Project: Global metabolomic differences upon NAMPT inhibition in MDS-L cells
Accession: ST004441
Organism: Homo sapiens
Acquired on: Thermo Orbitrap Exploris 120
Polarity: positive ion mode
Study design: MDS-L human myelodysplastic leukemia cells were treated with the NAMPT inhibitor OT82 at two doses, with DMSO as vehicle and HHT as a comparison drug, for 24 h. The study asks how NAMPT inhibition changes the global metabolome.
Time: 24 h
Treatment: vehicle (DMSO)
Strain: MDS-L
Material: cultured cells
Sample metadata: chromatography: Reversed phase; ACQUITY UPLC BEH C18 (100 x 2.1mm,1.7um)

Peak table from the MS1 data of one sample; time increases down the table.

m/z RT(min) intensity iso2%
123.079 3.33 1.6e5 -
163.098 3.33 1.2e5 -
126.103 3.33 1.2e5 -
97.076 3.33 9.2e4 -
108.068 3.33 5.4e4 -
179.093 3.33 5.2e4 -
96.068 3.33 5.1e4 -
70.065 3.33 4.3e4 -
125.090 3.33 3.8e4 -
101.108 3.33 3.4e4 -
167.093 3.33 3.1e4 -
109.076 3.33 2.7e4 -
107.061 3.33 6.4e4 -
103.956 3.33 8.7e4 -
179.129 3.34 3.0e4 -
110.522 3.34 3.4e4 -
121.966 3.35 1.6e5 -
99.055 3.35 4.7e5 -
87.092 3.35 2.8e5 -
128.118 3.35 2.2e5 -
97.076 3.35 1.2e5 -
110.071 3.35 9.5e4 -
95.061 3.35 6.9e4 -
96.068 3.35 5.6e4 -
70.065 3.35 4.1e4 -
698.500 3.36 1.2e5 12
675.424 3.36 6.0e4 -
83.061 3.38 4.9e5 -
126.103 3.38 1.5e5 -
111.092 3.38 1.5e5 -
112.087 3.38 1.2e5 -
113.107 3.38 1.1e5 -
107.061 3.38 8.1e4 -
99.092 3.38 6.3e4 -
149.082 3.38 4.6e4 -
131.082 3.38 2.9e4 -
87.092 3.40 2.0e5 -
111.092 3.40 1.1e5 -
97.076 3.40 7.5e4 -
85.076 3.42 4.8e5 -
99.055 3.42 4.2e5 -
153.113 3.42 4.9e4 -
83.061 3.42 4.2e5 -
726.531 3.43 5.2e4 -
711.281 3.43 3.2e4 -
638.338 3.44 2.7e5 7
621.311 3.44 1.6e5 9
684.319 3.44 1.3e5 -
694.400 3.44 1.0e5 -
95.061 3.44 7.3e4 -
659.267 3.44 6.5e4 -
111.020 3.46 1.2e5 -
179.129 3.47 2.6e4 -
123.079 3.48 2.6e5 -
82.048 3.48 9.1e4 -
121.064 3.48 3.2e4 -
107.061 3.49 1.0e5 -
125.071 3.49 6.4e4 -
149.082 3.49 4.8e4 -
538.520 3.50 3.4e4 -
560.502 3.50 1.1e5 -
103.956 3.50 9.5e4 -
140.082 3.51 1.4e5 -
123.964 3.51 1.1e5 -
104.107 3.51 3.2e4 -
613.182 3.51 7.4e4 -
123.079 3.51 1.8e5 -
126.103 3.51 1.7e5 -
121.966 3.51 1.6e5 -
98.071 3.51 1.1e5 -
122.071 3.51 7.6e4 -
101.108 3.51 5.6e4 -
125.107 3.51 5.4e4 -
140.118 3.51 5.3e4 -
101.035 3.51 4.5e4 -
82.053 3.51 4.5e4 -
136.087 3.51 3.8e4 -
131.082 3.51 3.0e4 -
109.076 3.51 2.9e4 -
142.134 3.51 2.9e4 -
135.079 3.51 2.7e4 -
87.092 3.52 4.7e5 -
128.118 3.52 3.4e5 -
111.092 3.52 1.8e5 -
97.076 3.52 1.4e5 -
112.087 3.52 1.4e5 -
113.107 3.52 1.3e5 -
110.071 3.52 1.0e5 -
153.113 3.52 9.3e4 -
95.061 3.52 7.7e4 -
70.065 3.52 7.3e4 -
96.068 3.52 7.3e4 -
114.103 3.52 6.5e4 -
155.129 3.52 6.2e4 -
108.068 3.52 5.7e4 -
138.103 3.52 5.6e4 -
72.081 3.52 5.2e4 -
151.098 3.52 4.0e4 -
74.060 3.52 3.0e4 -
150.103 3.52 2.6e4 -
